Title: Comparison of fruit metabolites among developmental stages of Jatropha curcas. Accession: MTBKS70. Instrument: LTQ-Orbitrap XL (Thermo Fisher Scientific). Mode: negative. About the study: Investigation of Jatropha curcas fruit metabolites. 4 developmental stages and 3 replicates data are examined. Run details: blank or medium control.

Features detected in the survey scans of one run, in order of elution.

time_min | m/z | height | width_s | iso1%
45.08 | 577.174 | 3.9e4 | 7 | -
45.11 | 577.140 | 4.8e4 | 9 | -
45.11 | 484.274 | 4.3e4 | 46 | -
45.11 | 577.250 | 4.0e4 | 19 | -
45.14 | 659.463 | 4.2e4 | 90 | -
45.14 | 389.271 | 3.9e4 | 14 | -
45.14 | 188.739 | 2.4e4 | 11 | -
45.17 | 577.484 | 4.6e4 | 21 | -
45.17 | 735.166 | 3.9e4 | 11 | -
45.20 | 758.343 | 5.4e4 | 71 | -
45.20 | 286.949 | 3.0e4 | 9 | -
45.20 | 1066.704 | 2.8e4 | 11 | -
45.23 | 169.014 | 4.2e4 | 30 | -
45.23 | 690.215 | 4.1e4 | 32 | -
45.23 | 573.067 | 3.3e4 | 27 | -
45.25 | 188.705 | 5.6e4 | 531 | -
45.25 | 188.684 | 3.5e4 | 76 | -
45.28 | 198.013 | 3.5e4 | 21 | -
45.28 | 441.279 | 3.0e4 | 23 | -
45.28 | 431.219 | 2.8e4 | 11 | -
45.31 | 577.372 | 5.5e4 | 9 | -
45.31 | 215.032 | 5.4e4 | 26 | -
45.34 | 733.500 | 4.6e4 | 115 | -
45.34 | 577.511 | 4.6e4 | 18 | -
45.34 | 577.394 | 4.5e4 | 11 | -
45.34 | 577.344 | 4.3e4 | 19 | -
45.34 | 366.112 | 4.2e4 | 41 | -
45.34 | 868.294 | 2.7e4 | 14 | -
45.37 | 350.108 | 5.6e4 | 57 | -
45.37 | 348.092 | 4.0e4 | 21 | -
45.37 | 1283.824 | 2.5e4 | 7 | -
45.40 | 671.230 | 4.9e4 | 25 | -
45.40 | 407.264 | 4.4e4 | 30 | -
45.40 | 792.051 | 2.7e4 | 9 | -
45.43 | 130.992 | 4.6e4 | 85 | -
45.43 | 661.398 | 4.5e4 | 97 | -
45.43 | 188.679 | 3.1e4 | 16 | -
45.46 | 577.489 | 5.7e4 | 14 | -
45.46 | 1137.651 | 4.8e4 | 14 | -
45.46 | 577.471 | 4.1e4 | 18 | -
